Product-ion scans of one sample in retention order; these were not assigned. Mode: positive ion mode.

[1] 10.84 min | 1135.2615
133.086 : 3
177.109 : 2
211.203 : 1
247.242 : 2
255.232 : 8
281.247 : 5
282.248 : 2
283.261 : 4
307.259 : 3
309.279 : 72
310.280 : 16
311.284 : 2
526.284 : 2
613.425 : 2
657.451 : 3
745.508 : 2
789.523 : 2
840.552 : 2
1052.719 : 2
1053.230 : 3
1105.245 : 2
1131.254 : 2
1131.772 : 8
1132.274 : 9
1132.772 : 6
1133.285 : 4
1133.741 : 4
1135.263 : 100

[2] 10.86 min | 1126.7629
89.058 : 1
133.085 : 3
255.231 : 7
265.250 : 2
281.247 : 8
283.262 : 7
284.264 : 2
307.258 : 2
309.278 : 54
310.282 : 13
311.290 : 3
353.309 : 2
437.233 : 1
614.433 : 1
657.455 : 2
745.503 : 1
1045.205 : 1
1091.235 : 1
1095.738 : 1
1096.248 : 3
1096.749 : 2
1122.753 : 6
1123.265 : 7
1123.759 : 4
1124.265 : 3
1124.758 : 4
1126.764 : 100

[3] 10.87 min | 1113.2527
133.085 : 3
255.232 : 6
256.235 : 2
281.250 : 3
282.253 : 2
283.264 : 5
307.262 : 2
309.278 : 61
310.282 : 12
311.287 : 3
353.308 : 1
613.434 : 1
1029.702 : 1
1030.215 : 2
1030.692 : 2
1031.201 : 3
1083.241 : 1
1109.739 : 5
1110.256 : 12
1110.765 : 8
1111.263 : 7
1111.752 : 8
1113.250 : 100

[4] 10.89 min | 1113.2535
89.060 : 1
133.084 : 2
255.231 : 9
256.236 : 2
265.250 : 2
281.250 : 3
283.262 : 5
307.260 : 2
309.278 : 55
310.283 : 13
311.289 : 2
353.305 : 1
613.427 : 1
657.459 : 1
701.475 : 2
1030.695 : 1
1031.211 : 2
1082.708 : 1
1083.240 : 2
1083.738 : 1
1109.744 : 6
1110.252 : 12
1110.756 : 7
1111.253 : 8
1111.347 : 1
1111.746 : 5
1113.251 : 100

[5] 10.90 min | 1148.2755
133.085 : 3
255.234 : 2
265.253 : 2
281.246 : 5
282.252 : 2
283.265 : 6
309.279 : 42
310.281 : 11
311.287 : 2
335.290 : 1
569.313 : 2
569.400 : 2
657.461 : 1
1061.222 : 1
1065.713 : 1
1069.237 : 2
1069.723 : 2
1113.761 : 1
1117.762 : 4
1118.268 : 4
1118.761 : 3
1144.263 : 4
1144.769 : 8
1145.276 : 6
1145.774 : 3
1146.292 : 4
1146.770 : 4
1148.273 : 100

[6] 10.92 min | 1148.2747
177.112 : 1
255.233 : 3
265.252 : 2
281.247 : 7
282.251 : 2
283.263 : 5
307.263 : 3
309.278 : 43
310.282 : 9
311.293 : 2
613.429 : 1
657.456 : 2
701.489 : 1
1060.720 : 2
1065.708 : 1
1066.222 : 1
1068.731 : 1
1117.760 : 4
1118.266 : 5
1118.761 : 3
1119.261 : 1
1144.265 : 3
1144.769 : 5
1145.297 : 3
1145.793 : 3
1146.273 : 3
1146.765 : 3
1148.272 : 100

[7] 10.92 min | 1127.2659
133.088 : 2
255.231 : 6
281.244 : 8
283.259 : 10
309.279 : 67
310.283 : 12
311.294 : 2
1095.744 : 2
1096.252 : 3
1123.269 : 3
1123.751 : 6
1124.260 : 4
1124.774 : 6
1125.188 : 2
1125.271 : 6
1125.756 : 81
1127.264 : 100

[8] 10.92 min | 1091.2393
133.085 : 5
255.229 : 6
256.237 : 2
265.257 : 2
281.245 : 3
283.261 : 8
284.266 : 2
309.278 : 51
310.283 : 11
353.307 : 3
796.180 : 2
796.522 : 2
797.193 : 1
1006.170 : 2
1007.175 : 2
1007.690 : 4
1008.198 : 2
1008.682 : 3
1009.197 : 2
1087.228 : 4
1087.740 : 22
1088.242 : 24
1088.740 : 21
1089.238 : 13
1091.240 : 100

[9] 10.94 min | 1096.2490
133.087 : 1
255.229 : 2
281.248 : 4
283.259 : 6
307.265 : 2
309.277 : 46
310.280 : 9
311.284 : 3
335.293 : 2
613.432 : 1
745.505 : 2
802.526 : 1
1008.696 : 2
1009.186 : 2
1016.210 : 1
1091.739 : 8
1092.246 : 20
1092.739 : 17
1093.047 : 2
1093.248 : 9
1093.737 : 7
1094.237 : 6
1094.735 : 9
1096.250 : 100

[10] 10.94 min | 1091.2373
133.086 : 2
177.114 : 1
255.230 : 8
256.233 : 2
281.248 : 3
283.262 : 4
307.263 : 2
309.278 : 51
310.280 : 14
311.291 : 2
796.877 : 2
1006.178 : 2
1007.685 : 2
1008.181 : 2
1008.691 : 3
1009.189 : 2
1087.238 : 2
1087.425 : 1
1087.730 : 16
1087.928 : 1
1088.239 : 22
1088.745 : 18
1089.241 : 13
1091.240 : 100

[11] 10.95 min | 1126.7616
89.058 : 1
133.083 : 1
255.227 : 4
265.251 : 2
281.246 : 7
282.250 : 2
283.260 : 6
284.270 : 1
307.263 : 1
309.279 : 52
310.283 : 10
311.288 : 2
613.427 : 1
745.509 : 1
789.537 : 2
1045.208 : 1
1096.247 : 2
1122.265 : 1
1122.761 : 4
1123.266 : 5
1123.760 : 5
1124.047 : 1
1124.285 : 2
1124.760 : 5
1126.763 : 100

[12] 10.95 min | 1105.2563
121.104 : 1
133.086 : 2
255.231 : 7
265.253 : 2
281.245 : 4
283.262 : 8
284.268 : 2
307.266 : 1
309.277 : 52
310.281 : 10
311.291 : 2
481.258 : 1
481.354 : 1
569.406 : 2
613.430 : 1
745.504 : 2
811.198 : 2
811.534 : 1
1101.256 : 5
1101.753 : 6
1102.199 : 1
1102.256 : 3
1102.749 : 6
1103.257 : 7
1103.407 : 1
1103.742 : 37
1105.254 : 100

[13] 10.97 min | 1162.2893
109.102 : 1
133.084 : 2
265.250 : 1
281.247 : 2
283.265 : 1
305.163 : 1
307.265 : 1
309.278 : 27
310.280 : 6
311.289 : 1
335.297 : 1
353.301 : 1
613.428 : 1
657.453 : 1
701.483 : 1
1075.246 : 1
1083.234 : 1
1083.732 : 1
1125.752 : 1
1157.292 : 1
1157.778 : 2
1158.280 : 5
1158.781 : 4
1159.293 : 3
1159.799 : 3
1160.279 : 1
1160.781 : 16
1162.287 : 100

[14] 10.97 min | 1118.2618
133.084 : 1
255.236 : 1
265.253 : 1
281.248 : 4
282.253 : 1
283.264 : 2
309.278 : 34
310.282 : 7
311.292 : 1
1113.753 : 4
1114.252 : 10
1114.754 : 8
1115.265 : 3
1115.760 : 3
1116.258 : 2
1116.754 : 4
1118.259 : 100

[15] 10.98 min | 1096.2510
255.231 : 4
265.245 : 2
281.246 : 4
283.262 : 9
284.271 : 2
309.278 : 65
310.280 : 13
311.292 : 3
353.297 : 2
745.503 : 2
1091.736 : 6
1092.234 : 17
1092.737 : 19
1093.238 : 9
1093.743 : 8
1094.238 : 8
1094.740 : 8
1096.246 : 100

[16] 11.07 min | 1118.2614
133.086 : 1
255.232 : 1
265.252 : 1
281.247 : 2
283.262 : 2
307.265 : 1
309.279 : 29
310.280 : 7
311.287 : 1
353.308 : 1
481.261 : 1
481.350 : 1
613.431 : 1
701.475 : 1
1113.261 : 1
1113.756 : 3
1114.256 : 11
1114.758 : 7
1115.263 : 4
1115.760 : 3
1116.256 : 2
1116.747 : 4
1118.262 : 100

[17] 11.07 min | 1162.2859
89.059 : 1
133.084 : 1
265.251 : 1
281.248 : 2
283.262 : 1
307.262 : 2
309.278 : 22
310.282 : 4
311.289 : 1
335.292 : 1
353.309 : 1
525.288 : 1
701.480 : 1
745.514 : 1
1078.232 : 1
1083.230 : 1
1083.745 : 1
1091.238 : 1
1126.249 : 1
1126.764 : 1
1157.782 : 3
1158.276 : 4
1158.783 : 4
1159.290 : 2
1159.788 : 2
1160.295 : 2
1160.779 : 26
1162.287 : 100

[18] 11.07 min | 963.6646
133.086 : 1
309.279 : 14
310.283 : 3
800.522 : 1
901.727 : 2
903.737 : 1
959.665 : 2
960.134 : 2
960.642 : 3
961.146 : 3
961.655 : 27
962.152 : 23
963.666 : 100

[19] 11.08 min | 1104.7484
89.060 : 2
95.084 : 1
133.084 : 2
255.230 : 7
265.253 : 2
281.244 : 6
283.264 : 6
284.269 : 3
307.262 : 2
309.278 : 67
310.281 : 13
525.378 : 1
613.420 : 1
811.532 : 1
811.861 : 2
1075.229 : 2
1100.249 : 2
1100.749 : 7
1101.052 : 1
1101.242 : 9
1101.742 : 8
1102.243 : 4
1102.740 : 6
1104.748 : 100

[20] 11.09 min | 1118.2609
133.085 : 1
265.252 : 1
281.248 : 2
282.250 : 1
283.264 : 2
307.265 : 1
309.278 : 27
310.282 : 6
311.293 : 1
335.292 : 1
353.303 : 1
613.428 : 1
789.529 : 1
833.557 : 1
1031.205 : 1
1090.742 : 1
1113.749 : 3
1114.253 : 11
1114.757 : 7
1115.267 : 3
1115.760 : 2
1116.279 : 2
1116.753 : 5
1118.262 : 100

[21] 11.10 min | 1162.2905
133.084 : 1
265.252 : 1
281.249 : 2
283.261 : 1
307.262 : 2
309.278 : 22
310.281 : 5
311.287 : 1
569.406 : 1
613.428 : 1
701.481 : 1
745.508 : 1
1082.748 : 1
1083.247 : 1
1091.234 : 1
1095.750 : 1
1126.265 : 1
1126.764 : 1
1127.281 : 1
1157.781 : 2
1158.281 : 3
1158.784 : 5
1159.301 : 2
1159.782 : 2
1160.272 : 3
1160.637 : 1
1160.780 : 30
1162.287 : 100

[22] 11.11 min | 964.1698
309.279 : 15
310.286 : 3
903.727 : 1
960.163 : 1
960.677 : 2
961.166 : 4
961.650 : 23
962.151 : 25
962.659 : 35
964.168 : 100

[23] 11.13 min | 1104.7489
255.231 : 5
256.235 : 2
265.251 : 1
281.247 : 4
282.249 : 1
283.264 : 6
284.268 : 2
307.267 : 1
309.278 : 40
310.282 : 9
311.295 : 1
525.382 : 1
569.400 : 1
657.451 : 1
701.482 : 1
810.857 : 1
811.208 : 2
1069.221 : 2
1073.744 : 1
1074.235 : 2
1100.231 : 2
1100.741 : 6
1101.254 : 6
1101.750 : 5
1102.243 : 2
1102.748 : 6
1103.239 : 4
1104.748 : 100

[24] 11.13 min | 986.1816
265.251 : 3
307.262 : 1
309.280 : 13
310.280 : 4
982.153 : 1
982.681 : 2
983.168 : 4
983.663 : 23
984.167 : 26
984.668 : 32
986.181 : 100

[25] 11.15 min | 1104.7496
133.085 : 1
255.232 : 3
265.253 : 2
273.253 : 1
281.248 : 6
283.263 : 4
291.266 : 1
309.277 : 42
310.282 : 13
311.285 : 1
353.295 : 1
525.372 : 1
701.490 : 1
810.866 : 1
811.540 : 1
1023.198 : 1
1068.726 : 1
1069.228 : 1
1069.705 : 2
1073.745 : 1
1074.240 : 1
1100.742 : 7
1101.240 : 6
1101.746 : 3
1102.244 : 4
1102.751 : 6
1103.246 : 5
1104.749 : 100

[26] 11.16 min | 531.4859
363.793 : 4
531.486 : 100

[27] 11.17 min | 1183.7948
133.084 : 1
307.262 : 3
309.279 : 24
310.283 : 5
1095.747 : 2
1096.248 : 3
1096.751 : 3
1097.256 : 1
1103.743 : 2
1104.238 : 2
1104.753 : 2
1105.258 : 2
1113.249 : 2
1113.753 : 1
1117.764 : 2
1118.264 : 3
1118.769 : 2
1147.775 : 2
1148.261 : 2
1148.773 : 3
1179.277 : 2
1179.793 : 5
1180.302 : 6
1180.797 : 2
1181.299 : 1
1181.814 : 2
1182.280 : 2
1183.797 : 100

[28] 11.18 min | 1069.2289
89.059 : 2
133.082 : 2
255.228 : 5
256.240 : 2
265.252 : 3
281.247 : 2
283.263 : 5
284.267 : 2
307.262 : 2
309.278 : 24
310.283 : 5
984.172 : 2
985.679 : 2
986.186 : 4
986.683 : 3
1044.731 : 2
1065.229 : 2
1065.383 : 1
1065.724 : 23
1066.231 : 26
1066.727 : 28
1067.040 : 2
1067.227 : 21
1069.223 : 100

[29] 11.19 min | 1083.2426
89.060 : 1
133.084 : 1
177.109 : 2
255.230 : 6
265.249 : 2
281.246 : 4
283.260 : 6
284.269 : 2
309.277 : 44
310.282 : 9
335.298 : 2
525.361 : 1
657.450 : 2
701.481 : 2
788.519 : 1
1001.686 : 1
1078.728 : 3
1079.235 : 6
1079.723 : 4
1080.236 : 5
1080.740 : 9
1081.245 : 7
1081.589 : 1
1081.731 : 32
1083.241 : 100

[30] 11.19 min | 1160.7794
133.084 : 2
265.255 : 2
281.248 : 3
307.262 : 8
308.266 : 2
309.278 : 65
310.282 : 13
311.289 : 3
569.396 : 2
657.457 : 4
701.489 : 2
1073.739 : 2
1074.234 : 2
1083.235 : 2
1091.739 : 4
1096.256 : 3
1118.255 : 3
1125.755 : 4
1126.267 : 5
1126.761 : 5
1127.261 : 5
1127.781 : 2
1156.775 : 26
1157.276 : 60
1157.779 : 50
1158.281 : 29
1158.786 : 9
1160.780 : 100

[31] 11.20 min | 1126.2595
95.089 : 1
133.087 : 2
255.231 : 1
265.252 : 1
281.244 : 4
282.245 : 1
283.263 : 5
307.261 : 1
309.278 : 34
310.281 : 8
311.281 : 2
701.488 : 1
1044.219 : 1
1090.739 : 2
1091.244 : 3
1091.738 : 2
1092.240 : 1
1095.748 : 4
1096.249 : 6
1096.740 : 3
1097.246 : 2
1097.744 : 1
1122.252 : 4
1122.747 : 5
1123.260 : 3
1123.769 : 3
1124.268 : 3
1126.256 : 100

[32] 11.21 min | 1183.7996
307.262 : 4
309.278 : 17
310.281 : 3
1095.753 : 2
1096.244 : 3
1096.751 : 2
1097.258 : 1
1097.755 : 1
1103.753 : 1
1104.241 : 1
1104.757 : 2
1105.247 : 2
1113.256 : 2
1117.754 : 2
1118.266 : 3
1140.272 : 2
1147.772 : 3
1148.276 : 3
1148.777 : 1
1149.268 : 1
1179.291 : 1
1179.791 : 5
1180.299 : 3
1180.788 : 4
1181.318 : 2
1181.792 : 2
1182.285 : 2
1183.797 : 100

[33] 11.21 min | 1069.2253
133.084 : 2
255.232 : 8
256.234 : 2
281.246 : 2
283.263 : 3
309.278 : 24
310.281 : 5
311.287 : 1
335.289 : 1
833.555 : 1
985.673 : 3
986.186 : 3
986.668 : 2
988.186 : 1
1065.231 : 2
1065.721 : 15
1066.226 : 22
1066.728 : 21
1067.234 : 14
1067.351 : 2
1069.223 : 100

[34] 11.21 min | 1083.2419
133.084 : 2
177.110 : 1
255.231 : 7
265.252 : 3
281.246 : 4
282.246 : 1
283.261 : 5
284.264 : 2
309.277 : 44
310.281 : 9
311.279 : 1
1047.714 : 1
1051.734 : 1
1052.224 : 1
1052.717 : 2
1053.206 : 1
1079.224 : 5
1079.730 : 8
1080.026 : 1
1080.229 : 6
1080.726 : 6
1081.236 : 11
1081.340 : 2
1081.730 : 42
1083.239 : 100

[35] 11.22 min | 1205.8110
307.264 : 3
308.264 : 2
309.278 : 20
310.282 : 4
1117.760 : 7
1118.260 : 12
1118.767 : 7
1119.261 : 3
1119.771 : 3
1125.759 : 5
1126.261 : 5
1126.765 : 3
1127.259 : 2
1127.763 : 2
1139.768 : 6
1140.271 : 6
1140.776 : 4
1141.285 : 2
1161.794 : 2
1170.284 : 2
1170.782 : 2
1171.285 : 2
1201.801 : 2
1202.310 : 5
1202.831 : 2
1203.319 : 2
1203.824 : 2
1205.809 : 100

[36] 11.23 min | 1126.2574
81.072 : 1
89.060 : 1
133.086 : 1
255.231 : 1
265.253 : 1
281.244 : 5
283.264 : 5
307.262 : 2
309.278 : 30
310.283 : 7
311.286 : 2
657.462 : 1
745.497 : 1
1090.734 : 3
1091.241 : 2
1091.741 : 2
1092.245 : 1
1095.749 : 4
1096.248 : 6
1096.756 : 4
1097.254 : 2
1099.729 : 1
1122.255 : 4
1122.752 : 4
1123.259 : 4
1123.761 : 4
1124.270 : 2
1126.260 : 100

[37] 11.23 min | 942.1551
309.279 : 9
310.284 : 2
876.552 : 3
938.156 : 2
938.646 : 4
939.143 : 3
939.641 : 20
940.136 : 19
940.644 : 40
942.156 : 100

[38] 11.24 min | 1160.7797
133.085 : 2
281.244 : 2
307.261 : 5
309.279 : 48
310.282 : 10
745.508 : 2
1074.250 : 3
1082.735 : 3
1091.231 : 2
1091.754 : 2
1095.753 : 2
1096.252 : 3
1096.751 : 2
1097.254 : 2
1118.267 : 2
1118.767 : 3
1125.765 : 3
1126.258 : 5
1126.753 : 6
1127.260 : 5
1127.768 : 3
1128.273 : 2
1156.777 : 20
1157.278 : 53
1157.779 : 39
1158.282 : 18
1158.782 : 11
1160.778 : 100

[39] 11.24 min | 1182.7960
133.084 : 1
307.263 : 5
308.269 : 2
309.277 : 33
310.284 : 4
1095.747 : 5
1096.241 : 7
1096.753 : 8
1097.247 : 4
1103.739 : 3
1104.245 : 3
1104.756 : 3
1105.260 : 2
1113.750 : 2
1117.760 : 4
1118.264 : 5
1118.761 : 3
1140.278 : 3
1147.778 : 4
1148.269 : 5
1148.787 : 3
1149.269 : 2
1178.794 : 8
1179.293 : 18
1179.792 : 14
1180.290 : 7
1180.801 : 5
1182.791 : 100

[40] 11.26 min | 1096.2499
133.085 : 1
255.230 : 1
265.252 : 1
281.249 : 3
283.261 : 2
291.267 : 1
307.263 : 1
309.278 : 25
310.282 : 7
311.286 : 1
353.311 : 1
745.504 : 1
1009.186 : 1
1060.733 : 1
1061.225 : 1
1068.716 : 1
1069.230 : 1
1069.720 : 1
1091.737 : 4
1092.245 : 16
1092.739 : 11
1093.253 : 6
1093.742 : 5
1094.243 : 2
1094.735 : 6
1096.248 : 100

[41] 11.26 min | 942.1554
281.249 : 2
309.277 : 8
310.282 : 3
876.554 : 2
938.158 : 3
938.630 : 2
938.936 : 2
939.134 : 3
939.638 : 19
939.764 : 2
940.141 : 17
940.646 : 40
942.155 : 100

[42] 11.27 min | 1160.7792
133.084 : 2
307.262 : 4
309.278 : 43
310.282 : 8
311.286 : 2
569.308 : 2
701.491 : 2
1073.733 : 2
1074.737 : 2
1082.726 : 2
1090.707 : 2
1091.236 : 2
1091.740 : 2
1095.753 : 2
1096.237 : 3
1096.745 : 2
1118.263 : 2
1118.770 : 2
1125.755 : 2
1126.257 : 4
1126.765 : 4
1127.270 : 3
1156.767 : 14
1157.278 : 43
1157.780 : 39
1158.283 : 17
1158.781 : 9
1160.778 : 100

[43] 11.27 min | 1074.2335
255.231 : 5
281.244 : 2
283.265 : 8
309.279 : 41
310.282 : 10
311.284 : 2
337.307 : 2
986.669 : 2
1069.224 : 2
1069.725 : 7
1070.231 : 31
1070.733 : 31
1071.230 : 11
1071.714 : 11
1072.214 : 11
1072.730 : 13
1074.235 : 100

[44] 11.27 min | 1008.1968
309.277 : 15
310.285 : 4
525.291 : 2
941.664 : 3
1004.180 : 5
1004.676 : 4
1005.677 : 29
1006.178 : 48
1006.686 : 35
1008.195 : 100

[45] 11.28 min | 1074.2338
177.112 : 1
255.228 : 4
281.247 : 3
283.261 : 5
309.278 : 33
310.280 : 7
311.291 : 2
781.518 : 2
986.694 : 1
1044.723 : 1
1046.725 : 1
1069.242 : 2
1069.727 : 9
1070.227 : 30
1070.729 : 24
1071.235 : 10
1071.708 : 8
1072.224 : 8
1072.342 : 2
1072.716 : 11
1074.236 : 100

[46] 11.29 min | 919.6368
309.279 : 8
915.614 : 4
916.126 : 3
916.628 : 5
917.140 : 5
917.624 : 22
917.713 : 14
918.130 : 21
919.639 : 100

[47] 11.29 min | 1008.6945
265.253 : 4
309.278 : 11
310.282 : 4
941.647 : 3
1005.215 : 3
1005.680 : 31
1005.945 : 3
1006.178 : 34
1006.686 : 42
1006.977 : 3
1007.181 : 19
1008.693 : 100

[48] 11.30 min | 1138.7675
133.087 : 2
281.250 : 4
283.265 : 4
307.261 : 5
309.278 : 68
310.282 : 15
311.284 : 3
657.457 : 2
1068.717 : 3
1069.217 : 3
1069.726 : 2
1103.751 : 5
1104.247 : 5
1104.750 : 4
1105.254 : 5
1105.749 : 3
1106.252 : 3
1134.763 : 43
1135.263 : 100
1135.767 : 75
1136.266 : 32
1136.769 : 20
1138.764 : 77

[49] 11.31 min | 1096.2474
131.070 : 1
133.084 : 1
149.131 : 1
255.232 : 1
265.253 : 1
281.248 : 2
283.260 : 1
307.262 : 1
309.277 : 23
310.282 : 5
311.286 : 1
613.429 : 1
1008.717 : 1
1060.729 : 1
1061.223 : 1
1061.704 : 1
1062.751 : 1
1068.725 : 2
1069.219 : 2
1069.727 : 1
1091.744 : 5
1092.241 : 15
1092.746 : 11
1093.244 : 4
1093.749 : 4
1094.234 : 3
1094.743 : 6
1096.248 : 100

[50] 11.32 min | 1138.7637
265.252 : 3
281.247 : 2
307.259 : 5
309.278 : 65
310.281 : 17
311.286 : 4
657.454 : 2
1068.723 : 3
1069.236 : 3
1069.731 : 3
1103.740 : 6
1104.243 : 6
1104.745 : 5
1105.253 : 7
1105.755 : 5
1106.267 : 2
1113.269 : 2
1134.760 : 43
1135.265 : 100
1135.766 : 71
1136.269 : 33
1136.769 : 16
1138.765 : 83

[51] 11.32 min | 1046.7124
255.234 : 8
283.260 : 7
309.277 : 28
310.284 : 7
963.661 : 3
964.178 : 3
1009.196 : 3
1042.704 : 4
1042.999 : 3
1043.212 : 8
1043.712 : 32
1044.215 : 44
1044.712 : 58
1046.713 : 100

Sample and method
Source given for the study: food metagenome
Instrument: maXis
Preparation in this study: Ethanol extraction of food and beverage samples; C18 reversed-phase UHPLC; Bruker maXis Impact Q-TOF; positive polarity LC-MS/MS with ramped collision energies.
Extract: ethanol
Method: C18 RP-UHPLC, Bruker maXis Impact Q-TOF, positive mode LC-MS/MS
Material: food and beverage
Title: Global Foodomics dataset 3500
Keywords: food
Repository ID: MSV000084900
